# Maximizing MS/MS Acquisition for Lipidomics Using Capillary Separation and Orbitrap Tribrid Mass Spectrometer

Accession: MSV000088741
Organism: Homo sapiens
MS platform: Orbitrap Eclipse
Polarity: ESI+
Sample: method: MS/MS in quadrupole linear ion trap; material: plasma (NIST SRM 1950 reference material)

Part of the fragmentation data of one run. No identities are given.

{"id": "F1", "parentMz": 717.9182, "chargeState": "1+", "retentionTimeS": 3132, "msms": [[88.1140, 0.135], [184.1840, 0.212], [357.7840, 0.132], [387.8090, 0.265], [401.1790, 0.116], [401.7120, 0.189], [425.7590, 0.160], [426.8111, 0.109], [427.9141, 0.166], [428.8660, 0.269], [430.0950, 0.194], [444.0150, 0.158], [457.7360, 0.153], [470.8530, 0.120], [472.1151, 0.130], [480.7090, 0.194], [485.6831, 0.226], [486.8161, 0.243], [495.9581, 0.119], [496.8801, 0.277], [499.7111, 0.194], [511.8940, 0.143], [512.6851, 0.140], [513.8790, 0.516], [517.8011, 0.156], [523.8151, 0.134], [524.7880, 1.000], [538.9141, 0.223], [539.5311, 0.134], [545.8851, 0.204], [566.9041, 0.386], [567.8140, 0.256], [580.9620, 0.124], [581.9410, 0.391], [608.9570, 0.302], [701.7830, 0.125]]}

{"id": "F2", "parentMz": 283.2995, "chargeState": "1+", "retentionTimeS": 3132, "msms": [[55.0231, 0.101], [88.1171, 0.375], [142.1131, 1.000]]}

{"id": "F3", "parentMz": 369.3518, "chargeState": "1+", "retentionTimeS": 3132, "msms": [[55.0160, 0.035], [56.9170, 0.163], [71.0781, 0.209], [73.0400, 0.290], [83.0350, 0.038], [91.0780, 0.245], [101.1080, 0.425], [111.0151, 0.755], [129.0410, 1.000], [147.0500, 0.444], [149.0730, 0.116], [151.0220, 0.047], [166.9610, 0.091], [168.9800, 0.056], [268.8370, 0.047], [269.1430, 0.027], [283.1840, 0.025], [284.9880, 0.436], [299.0170, 0.079], [300.0351, 0.033], [300.9860, 0.115], [355.1220, 0.172], [355.7610, 0.021], [357.7350, 0.279]]}

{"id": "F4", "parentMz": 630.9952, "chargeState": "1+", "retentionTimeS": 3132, "msms": [[102.0690, 0.042], [270.9860, 0.049], [284.7140, 0.077], [319.0030, 0.055], [356.7820, 1.000], [357.2811, 0.083], [371.3241, 0.126], [371.7171, 0.239], [372.2040, 0.049], [372.7040, 0.208], [381.3740, 0.074], [382.6810, 0.075], [393.1370, 0.065], [398.4540, 0.084], [398.8380, 0.241], [399.1680, 0.070], [413.7650, 0.171], [422.6980, 0.106], [425.0200, 0.043], [437.0970, 0.048], [440.6540, 0.209], [441.0551, 0.189], [452.1261, 0.084], [455.8810, 0.157], [464.8390, 0.043], [478.8260, 0.054], [480.9311, 0.052], [482.8281, 0.151], [495.2530, 0.042], [497.8330, 0.084], [506.6990, 0.055], [514.2241, 0.056], [539.9031, 0.092], [549.1151, 0.102], [567.2791, 0.059], [586.3021, 0.053]]}

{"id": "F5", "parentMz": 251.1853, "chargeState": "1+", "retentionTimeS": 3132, "msms": [[56.9351, 0.309], [58.9480, 0.709], [59.9910, 0.133], [71.0430, 0.057], [82.9140, 0.043], [88.1020, 0.125], [95.1140, 0.074], [98.9570, 0.169], [101.1050, 0.108], [102.1390, 1.000], [119.8640, 0.055], [120.8440, 0.044], [126.8841, 0.044], [132.0970, 0.066], [139.9290, 0.052], [148.9820, 0.157], [150.0401, 0.179], [152.0801, 0.114], [153.0610, 0.054], [163.9270, 0.062], [170.0430, 0.062], [177.0010, 0.046], [179.0451, 0.055], [180.7970, 0.036], [187.9230, 0.038], [191.1701, 0.060], [196.0970, 0.657], [206.1730, 0.119], [207.9061, 0.038], [210.0901, 0.048], [218.8670, 0.075], [224.0510, 0.140], [227.8211, 0.054], [234.1961, 0.303], [234.8530, 0.070], [235.2060, 0.464]]}

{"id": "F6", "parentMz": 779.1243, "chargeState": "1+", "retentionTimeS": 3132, "msms": [[102.1191, 0.838], [116.0750, 0.161], [386.7310, 0.327], [387.6981, 0.569], [399.1841, 0.219], [426.8671, 0.311], [428.3181, 0.161], [428.6570, 0.514], [430.0220, 0.459], [462.1130, 0.370], [470.1410, 0.322], [470.8551, 0.416], [471.7981, 0.413], [482.7310, 0.153], [483.0821, 0.149], [512.9450, 0.903], [513.8781, 0.757], [516.7970, 0.161], [517.3400, 0.207], [517.7030, 0.294], [518.8720, 0.297], [526.8770, 0.166], [529.8720, 0.156], [545.9510, 0.181], [549.7760, 0.179], [554.7971, 0.288], [556.0830, 0.237], [567.9190, 0.171], [580.9301, 0.204], [581.9930, 1.000], [588.2780, 0.158], [595.4761, 0.247], [653.1160, 0.300], [700.4810, 0.149], [718.5800, 0.211], [718.9611, 0.785]]}

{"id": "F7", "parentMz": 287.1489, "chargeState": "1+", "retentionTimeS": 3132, "msms": [[55.0420, 0.247], [56.9820, 0.167], [62.9671, 0.082], [65.0360, 0.077], [66.8850, 0.039], [68.9731, 0.233], [71.0510, 0.076], [72.9030, 0.148], [81.0780, 0.098], [83.0710, 0.049], [85.0690, 0.065], [92.9470, 0.041], [95.0940, 0.105], [99.0920, 1.000], [107.0720, 0.048], [109.1461, 0.137], [111.1050, 0.237], [112.8961, 0.042], [135.0610, 0.063], [143.1020, 0.039], [147.1890, 0.079], [149.0210, 0.053], [161.0080, 0.123], [170.9260, 0.087], [175.2220, 0.063], [184.9811, 0.069], [189.2251, 0.039], [195.1221, 0.042], [203.0190, 0.045], [213.0780, 0.040], [227.0990, 0.038], [231.2181, 0.064], [242.1150, 0.043], [245.1180, 0.086], [268.9630, 0.085], [271.1480, 0.038]]}

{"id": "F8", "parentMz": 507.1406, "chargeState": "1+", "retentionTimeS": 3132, "msms": [[88.0970, 0.286], [103.0431, 0.052], [123.0210, 1.000], [124.0371, 0.267], [177.0450, 0.054], [226.7690, 0.076], [292.8670, 0.048], [298.9150, 0.066], [303.6750, 0.044], [307.1070, 0.067], [339.1690, 0.054], [353.2240, 0.102], [353.9250, 0.258], [358.3300, 0.046], [367.9850, 0.094], [372.1200, 0.085], [373.0740, 0.065], [380.7841, 0.122], [381.4500, 0.347], [381.7791, 0.365], [382.1000, 0.164], [382.4690, 0.086], [384.8730, 0.062], [411.9791, 0.232], [415.9630, 0.058], [420.4060, 0.044], [423.9480, 0.253], [424.3190, 0.084], [436.6610, 0.122], [446.1850, 0.058], [465.7371, 0.226], [479.9020, 0.056], [480.6981, 0.055], [481.7200, 0.191], [490.2561, 0.133], [491.3250, 0.074]]}

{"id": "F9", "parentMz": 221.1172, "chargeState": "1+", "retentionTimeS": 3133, "msms": [[56.9560, 0.043], [60.8901, 0.020], [73.0770, 1.000], [74.0311, 0.540], [74.9920, 0.066], [75.8960, 0.021], [81.0651, 0.045], [87.0180, 0.075], [88.0490, 0.109], [91.1160, 0.971], [92.1010, 0.639], [96.0250, 0.025], [100.9650, 0.022], [105.1320, 0.030], [105.9481, 0.029], [114.0220, 0.021], [119.0730, 0.034], [133.9920, 0.023], [137.9901, 0.063], [151.8470, 0.024], [162.0930, 0.064], [163.8670, 0.023], [164.9450, 0.028], [166.0160, 0.030], [180.1580, 0.069], [203.7890, 0.024], [204.2010, 0.036], [206.9590, 0.051]]}

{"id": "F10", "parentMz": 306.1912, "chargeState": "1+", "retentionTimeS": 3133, "msms": [[54.9020, 0.082], [72.9020, 0.066], [83.1160, 0.022], [88.9831, 0.025], [99.0250, 1.000], [112.0580, 0.028], [112.9980, 0.045], [130.9680, 0.023], [141.9871, 0.023], [227.1110, 0.048], [287.9630, 0.038], [289.0591, 0.032]]}

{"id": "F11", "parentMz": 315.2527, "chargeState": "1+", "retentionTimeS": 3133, "msms": [[54.8941, 0.754], [55.9101, 0.176], [56.9421, 0.534], [68.9840, 0.233], [71.0780, 0.287], [73.0211, 0.068], [81.0120, 0.558], [82.0340, 0.111], [83.0650, 0.093], [85.0190, 0.061], [90.9850, 0.727], [92.0370, 0.433], [93.0730, 0.168], [95.0570, 0.161], [97.0881, 0.268], [99.0220, 0.082], [105.1350, 0.061], [107.1410, 0.113], [109.0550, 0.063], [111.0790, 0.169], [121.1121, 0.484], [131.1040, 0.072], [133.0560, 0.144], [139.1030, 1.000], [148.9400, 0.496], [149.9501, 0.193], [150.9460, 0.190], [159.0130, 0.089], [185.0840, 0.275], [187.1391, 0.112], [203.1250, 0.735], [224.8740, 0.169], [226.0681, 0.807], [227.0700, 0.165], [255.2150, 0.067], [297.2800, 0.061]]}

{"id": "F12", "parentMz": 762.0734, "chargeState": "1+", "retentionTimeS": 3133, "msms": [[102.0350, 1.000], [125.0190, 0.041], [184.0701, 0.367], [185.1570, 0.098], [269.0640, 0.034], [273.1870, 0.044], [284.9601, 0.106], [285.2831, 0.047], [299.1300, 0.173], [299.9800, 0.086], [301.0130, 0.062], [345.0771, 0.056], [356.1561, 0.069], [356.8150, 0.050], [361.0301, 0.063], [362.8920, 0.053], [404.7740, 0.038], [412.0160, 0.047], [424.7731, 0.057], [429.0160, 0.063], [429.9871, 0.055], [430.8040, 0.109], [433.1771, 0.036], [472.4670, 0.047], [485.7790, 0.062], [499.8251, 0.049], [509.0820, 0.046], [522.3530, 0.062], [539.0461, 0.051], [557.0240, 0.035], [613.2670, 0.068], [620.8370, 0.033], [646.1220, 0.033], [702.1561, 0.049], [706.1780, 0.043], [743.5040, 0.038]]}

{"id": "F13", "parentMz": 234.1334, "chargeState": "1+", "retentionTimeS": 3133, "msms": [[56.9680, 0.856], [81.0930, 0.034], [93.0911, 0.020], [95.1070, 0.044], [101.1120, 0.024], [109.0370, 0.023], [118.0301, 0.064], [123.0270, 0.095], [135.1100, 0.032], [149.1650, 0.024], [151.0680, 0.029], [161.1010, 0.041], [173.9241, 0.020], [175.1981, 0.033], [179.0961, 1.000], [191.1360, 0.023], [193.0671, 0.036], [207.0981, 0.023], [217.1990, 0.082], [218.1000, 0.025]]}

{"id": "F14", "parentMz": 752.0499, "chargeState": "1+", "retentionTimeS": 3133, "msms": [[78.8980, 0.041], [88.0810, 1.000], [89.1120, 0.133], [89.9430, 0.035], [90.8931, 0.036], [102.9690, 0.033], [170.1480, 0.039], [183.9570, 0.152], [206.1740, 0.050], [297.0431, 0.033], [367.4301, 0.039], [383.9621, 0.051], [392.4680, 0.069], [392.9500, 0.033], [396.4800, 0.033], [425.6730, 0.086], [426.0260, 0.056], [443.8960, 0.038], [470.7070, 0.081], [484.6971, 0.046], [485.8410, 0.030], [487.7010, 0.033], [499.7350, 0.044], [541.7590, 0.038], [568.0081, 0.067], [584.1440, 0.038], [610.2010, 0.038], [622.8650, 0.069], [625.0750, 0.042], [653.7560, 0.034], [661.5521, 0.040], [670.9750, 0.034], [674.0851, 0.082], [690.1860, 0.028], [695.3900, 0.033], [721.5400, 0.169]]}

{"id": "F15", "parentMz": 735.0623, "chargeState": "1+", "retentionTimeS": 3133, "msms": [[74.0010, 0.280], [103.1040, 0.144], [183.9761, 0.276], [330.1041, 0.098], [382.8411, 0.279], [397.8370, 0.086], [419.3330, 0.084], [424.7650, 0.239], [426.7490, 0.106], [427.3681, 0.102], [439.2600, 0.106], [442.8320, 0.092], [467.0050, 0.310], [469.5370, 0.195], [472.9170, 0.134], [481.8090, 0.305], [482.9501, 0.184], [486.4800, 0.095], [499.1290, 0.093], [508.8730, 0.448], [509.2010, 0.199], [512.8701, 0.157], [515.9270, 0.146], [524.0110, 0.288], [524.8240, 0.114], [532.6530, 0.095], [550.9561, 1.000], [555.7770, 0.092], [579.8351, 0.098], [582.9870, 0.252], [584.0550, 0.140], [619.9930, 0.096], [639.3060, 0.101], [657.1481, 0.104], [660.3120, 0.117], [717.0040, 0.092]]}

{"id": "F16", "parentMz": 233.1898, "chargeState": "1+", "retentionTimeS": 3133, "msms": [[55.0360, 0.113], [56.9820, 1.000], [59.0170, 0.500], [68.9671, 0.182], [71.1030, 0.127], [74.0160, 0.148], [78.9261, 0.092], [80.9421, 0.078], [93.0730, 0.126], [94.9880, 0.350], [98.9691, 0.103], [104.9890, 0.377], [107.1371, 0.169], [111.0950, 0.074], [118.0550, 0.075], [119.0130, 0.104], [121.0680, 0.137], [123.0340, 0.248], [129.0741, 0.144], [131.0421, 0.086], [133.1700, 0.113], [135.0800, 0.507], [137.1091, 0.110], [143.0360, 0.098], [145.0340, 0.304], [149.1161, 0.417], [158.9831, 0.214], [163.0810, 0.195], [171.1590, 0.127], [176.9850, 0.546], [178.1670, 0.077], [187.1400, 0.363], [190.9911, 0.307], [197.1850, 0.107], [205.0250, 0.188], [215.1670, 0.504]]}

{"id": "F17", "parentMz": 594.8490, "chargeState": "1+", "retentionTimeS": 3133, "msms": [[71.0741, 0.216], [179.0800, 0.210], [310.3120, 0.411], [324.9860, 0.380], [357.0220, 1.000], [358.2801, 0.289], [358.9160, 0.192], [384.9060, 0.434], [386.2790, 0.250], [386.7810, 0.262], [387.1050, 0.311], [401.1090, 0.284], [409.2780, 0.546], [412.7360, 0.456], [413.0940, 0.224], [426.7130, 0.334], [428.3640, 0.591], [428.8510, 0.706], [435.1821, 0.300], [440.7930, 0.265], [442.7240, 0.916], [443.6781, 0.423], [453.5180, 0.201], [464.7810, 0.182], [470.8230, 0.882], [473.1980, 0.256], [484.8600, 0.553], [485.4250, 0.245], [498.9820, 0.221], [499.9690, 0.231], [502.3681, 0.182], [511.1750, 0.259], [512.8270, 0.813], [524.5580, 0.192], [576.7081, 0.295], [577.9040, 0.375]]}

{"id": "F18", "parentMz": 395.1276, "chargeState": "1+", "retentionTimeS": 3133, "msms": [[57.0050, 0.192], [68.8950, 0.191], [96.8580, 0.065], [102.1111, 0.239], [103.0030, 0.162], [104.9660, 0.194], [120.9681, 1.000], [130.9830, 0.087], [133.0300, 0.101], [151.0930, 0.113], [177.1020, 0.082], [195.1290, 0.064], [197.1070, 0.492], [224.8420, 0.091], [225.2220, 0.535], [245.1160, 0.064], [247.0300, 0.102], [265.0991, 0.269], [275.1050, 0.099], [281.9890, 0.062], [297.0110, 0.064], [301.0310, 0.235], [303.9810, 0.065], [317.0470, 0.336], [334.7010, 0.095], [335.1850, 0.074], [339.0921, 0.083], [352.2650, 0.067], [352.8031, 0.163], [353.3950, 0.096], [356.8820, 0.142], [364.8600, 0.064], [365.2780, 0.136], [368.6771, 0.128], [372.3560, 0.077], [377.3651, 0.064]]}

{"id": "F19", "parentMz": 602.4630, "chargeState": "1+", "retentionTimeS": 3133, "msms": [[66.9030, 0.062], [69.0471, 0.083], [79.0780, 0.076], [80.9570, 0.091], [81.8670, 0.082], [87.9840, 0.088], [95.1270, 0.121], [102.0880, 1.000], [112.8450, 0.065], [121.0970, 0.095], [138.9791, 0.071], [241.1390, 0.061], [265.2610, 0.085], [266.3191, 0.062], [356.8941, 0.070], [372.8710, 0.069], [384.7910, 0.180], [399.3151, 0.104], [399.9171, 0.081], [413.1771, 0.091], [427.0440, 0.092], [427.3600, 0.061], [427.7061, 0.237], [433.9150, 0.064], [441.4980, 0.114], [454.7210, 0.309], [455.1950, 0.104], [469.7730, 0.068], [485.2851, 0.066], [488.0951, 0.064], [496.6610, 0.127], [496.9880, 0.104], [511.9080, 0.102], [538.7050, 0.138], [567.2940, 0.132], [584.8320, 0.080]]}

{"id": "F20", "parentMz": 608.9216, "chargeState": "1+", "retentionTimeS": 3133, "msms": [[73.0020, 0.130], [167.0440, 0.110], [213.1550, 0.059], [221.9741, 0.076], [239.1000, 0.173], [240.1241, 0.073], [257.0661, 0.047], [285.0080, 0.273], [286.1220, 0.079], [299.1290, 0.248], [299.9940, 0.242], [355.0260, 0.773], [356.0010, 1.000], [356.4101, 0.105], [368.1170, 0.052], [371.1610, 0.048], [372.2721, 0.056], [378.9130, 0.057], [384.6630, 0.219], [416.0990, 0.072], [419.8460, 0.112], [420.3290, 0.057], [421.0880, 0.046], [427.0120, 0.168], [429.1481, 0.043], [441.9290, 0.087], [467.9631, 0.092], [469.0621, 0.194], [472.6951, 0.088], [489.9340, 0.049], [498.6940, 0.063], [510.8230, 0.139], [511.1660, 0.203], [519.8190, 0.042], [526.8410, 0.044], [542.5580, 0.051]]}

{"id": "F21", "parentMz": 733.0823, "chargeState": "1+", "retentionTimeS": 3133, "msms": [[74.0820, 0.219], [88.0660, 0.358], [102.1021, 1.000], [184.1670, 0.989], [197.7930, 0.074], [353.9370, 0.086], [356.3930, 0.076], [384.7831, 0.071], [424.1091, 0.090], [426.7320, 0.145], [427.3180, 0.092], [441.5420, 0.127], [442.9200, 0.086], [453.4660, 0.081], [457.0041, 0.097], [466.2081, 0.078], [467.9071, 0.146], [468.8931, 0.167], [480.9180, 0.086], [483.5670, 0.071], [500.0981, 0.084], [508.7591, 0.091], [510.7840, 0.125], [514.0190, 0.076], [519.0350, 0.083], [522.5010, 0.100], [536.9290, 0.072], [549.9610, 0.071], [550.7320, 0.087], [578.9380, 0.190], [598.0570, 0.182], [614.5160, 0.074], [624.1930, 0.079], [637.9830, 0.085], [689.6560, 0.196], [698.0870, 0.079]]}

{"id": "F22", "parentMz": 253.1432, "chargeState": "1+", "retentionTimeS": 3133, "msms": [[56.9800, 0.460], [58.9930, 0.157], [67.0551, 0.134], [69.0590, 0.257], [81.0511, 0.403], [83.0660, 0.193], [85.0921, 0.257], [92.9870, 0.116], [94.9840, 0.160], [98.9960, 1.000], [103.1281, 0.119], [107.1060, 0.137], [109.0301, 0.192], [110.9841, 0.159], [121.0340, 0.154], [123.1590, 0.320], [124.9020, 0.103], [127.0520, 0.104], [133.0550, 0.170], [135.1531, 0.179], [137.1110, 0.197], [140.9881, 0.975], [146.9820, 0.091], [150.9450, 0.151], [158.9780, 0.197], [169.0761, 0.153], [174.9730, 0.106], [178.8210, 0.107], [179.2000, 0.222], [193.1950, 0.148], [195.0941, 0.094], [197.0961, 0.858], [207.2090, 0.194], [217.0880, 0.129], [225.1571, 0.173], [229.0060, 0.576]]}

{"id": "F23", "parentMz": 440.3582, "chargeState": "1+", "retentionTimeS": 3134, "msms": [[56.9391, 0.589], [58.9101, 0.301], [60.0510, 0.156], [86.0070, 0.136], [88.0761, 0.962], [89.0040, 1.000], [102.9971, 0.225], [110.9770, 0.207], [132.9961, 0.764], [177.1740, 0.134], [191.2170, 0.136], [193.0881, 0.212], [214.2240, 0.199], [225.9691, 0.266], [241.2510, 0.171], [241.8281, 0.307], [283.1641, 0.334], [299.0110, 0.285], [309.1480, 0.181], [322.2361, 0.132], [324.1100, 0.169], [327.2130, 0.333], [327.8340, 0.189], [328.2030, 0.411], [338.3670, 0.175], [340.1960, 0.644], [346.0150, 0.234], [357.3250, 0.232], [370.8230, 0.252], [371.1240, 0.135], [378.4040, 0.140], [380.2241, 0.742], [384.2910, 0.271], [399.0520, 0.187], [422.2320, 0.444], [423.3871, 0.291]]}

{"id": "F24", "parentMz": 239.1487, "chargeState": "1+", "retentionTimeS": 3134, "msms": [[42.9550, 0.144], [44.9180, 0.244], [55.0721, 0.202], [56.9320, 0.446], [57.9771, 0.164], [58.9390, 0.538], [68.9860, 0.397], [81.0511, 0.250], [83.1080, 0.161], [84.9890, 0.129], [90.9530, 0.160], [92.9581, 0.405], [95.1030, 0.636], [96.9870, 0.243], [98.9920, 0.163], [105.0960, 0.195], [107.0831, 0.243], [109.0641, 0.310], [111.0340, 0.148], [119.0120, 0.239], [120.8640, 0.271], [130.8990, 0.186], [135.1750, 0.350], [145.1481, 0.158], [148.9170, 0.496], [153.0281, 0.219], [161.0110, 0.259], [162.9830, 0.139], [177.2270, 0.130], [181.0950, 0.361], [191.1060, 0.171], [209.0691, 0.224], [211.0610, 0.145], [219.0750, 0.184], [219.9260, 0.475], [237.0730, 1.000]]}

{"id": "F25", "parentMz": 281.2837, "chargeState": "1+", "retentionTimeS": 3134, "msms": [[56.9920, 0.742], [66.9090, 0.170], [68.9830, 0.309], [70.9550, 0.191], [72.9920, 0.725], [81.0971, 0.292], [83.0470, 0.496], [85.1101, 0.171], [88.1001, 0.103], [91.0240, 0.606], [95.0540, 0.441], [97.0380, 0.400], [101.1000, 0.159], [107.0830, 0.157], [111.0780, 0.114], [119.0990, 0.158], [120.9801, 0.223], [123.0961, 0.181], [125.1420, 0.186], [149.0660, 0.118], [149.9701, 0.292], [151.0450, 0.630], [165.0171, 0.108], [168.9800, 0.139], [179.0551, 0.150], [181.0020, 0.109], [210.9871, 0.323], [220.9770, 0.272], [224.9681, 0.134], [228.8281, 0.123], [235.0000, 0.143], [238.8390, 0.115], [253.1760, 0.159], [263.3191, 0.146], [265.0760, 0.847], [267.0190, 1.000]]}

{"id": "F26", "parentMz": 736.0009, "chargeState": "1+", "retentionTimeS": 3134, "msms": [[74.0030, 0.111], [102.0930, 1.000], [103.0060, 0.042], [118.9601, 0.026], [184.0201, 0.027], [356.4220, 0.041], [356.9451, 0.061], [366.3661, 0.027], [383.0400, 0.028], [383.9471, 0.070], [412.7541, 0.025], [413.4440, 0.026], [423.8380, 0.029], [425.7180, 0.151], [426.0950, 0.030], [439.7210, 0.035], [440.9520, 0.047], [467.7570, 0.088], [468.1040, 0.031], [494.8430, 0.025], [509.9670, 0.110], [510.7110, 0.025], [512.5151, 0.044], [524.8980, 0.072], [526.0320, 0.034], [550.9230, 0.027], [551.9570, 0.326], [552.6060, 0.026], [552.9100, 0.027], [557.0460, 0.039], [584.1350, 0.060], [602.5250, 0.027], [616.0950, 0.025], [620.7660, 0.027], [626.8171, 0.028], [659.3200, 0.025]]}

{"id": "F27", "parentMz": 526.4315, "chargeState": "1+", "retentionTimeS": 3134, "msms": [[70.9840, 0.071], [72.0340, 0.059], [80.9800, 0.115], [87.0330, 0.086], [88.9301, 0.314], [100.1330, 1.000], [101.0921, 0.046], [102.0531, 0.448], [104.0800, 0.084], [118.9330, 0.046], [125.1290, 0.141], [133.1211, 0.605], [143.0770, 0.140], [152.9620, 0.083], [167.9970, 0.054], [184.0110, 0.097], [185.0290, 0.099], [201.8241, 0.104], [228.0720, 0.048], [243.1741, 0.083], [257.0750, 0.112], [326.8600, 0.057], [327.2760, 0.678], [329.8130, 0.049], [360.9940, 0.177], [400.4150, 0.174], [400.7660, 0.076], [406.2711, 0.097], [413.9360, 0.124], [414.9470, 0.052], [449.4550, 0.056], [484.2930, 0.067], [498.4720, 0.146], [499.7490, 0.083], [508.4570, 0.057], [509.3870, 0.162]]}

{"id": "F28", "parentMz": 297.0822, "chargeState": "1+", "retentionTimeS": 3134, "msms": [[54.9481, 0.142], [68.9150, 0.092], [70.1000, 0.117], [70.9801, 0.133], [72.9850, 0.138], [80.9710, 0.160], [82.0030, 0.085], [87.9310, 0.152], [88.9180, 0.111], [90.9391, 0.136], [96.1310, 0.074], [98.0061, 0.177], [98.9690, 0.347], [112.9751, 0.096], [119.9330, 0.091], [149.1711, 0.063], [163.0740, 0.057], [166.8090, 0.057], [182.1560, 0.101], [184.9960, 0.059], [193.7701, 0.076], [207.1321, 0.090], [213.8010, 0.094], [225.1440, 0.069], [225.9250, 0.520], [226.9870, 1.000], [228.0040, 0.952], [228.9960, 0.065], [229.8391, 0.124], [242.1251, 0.077], [252.1710, 0.098], [256.0360, 0.083], [269.8581, 0.138], [280.1570, 0.120], [281.9331, 0.207], [284.0980, 0.142]]}

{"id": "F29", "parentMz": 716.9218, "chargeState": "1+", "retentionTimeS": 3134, "msms": [[384.7580, 0.147], [385.6871, 0.524], [386.1091, 0.117], [399.8000, 0.263], [400.3170, 0.141], [401.0060, 0.193], [426.9330, 0.196], [427.4720, 0.429], [427.8660, 0.376], [466.8370, 0.122], [467.7890, 0.132], [468.8010, 0.198], [469.8030, 0.536], [470.1750, 0.127], [473.6790, 0.196], [484.8900, 0.142], [494.7850, 0.220], [497.8590, 0.156], [498.8291, 0.120], [509.7570, 0.126], [511.0140, 0.154], [511.9561, 1.000], [515.8250, 0.423], [522.8200, 0.415], [523.2320, 0.219], [537.7441, 0.115], [543.7160, 0.336], [544.1091, 0.141], [563.8290, 0.165], [564.8181, 0.254], [565.8870, 0.184], [579.9301, 0.668], [592.9141, 0.285], [607.0311, 0.460], [663.7950, 0.121], [699.0960, 0.116]]}

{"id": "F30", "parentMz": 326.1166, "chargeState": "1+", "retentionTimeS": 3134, "msms": [[56.9840, 0.091], [58.9740, 0.370], [71.0790, 0.045], [83.0680, 0.046], [84.9590, 0.037], [102.0400, 0.047], [117.0980, 0.063], [120.9920, 0.096], [146.9410, 0.037], [164.9211, 0.066], [175.0500, 0.023], [183.1661, 0.055], [239.2011, 0.054], [241.9350, 1.000], [266.1600, 0.021], [284.1010, 0.072], [308.2561, 0.028], [309.2630, 0.031]]}
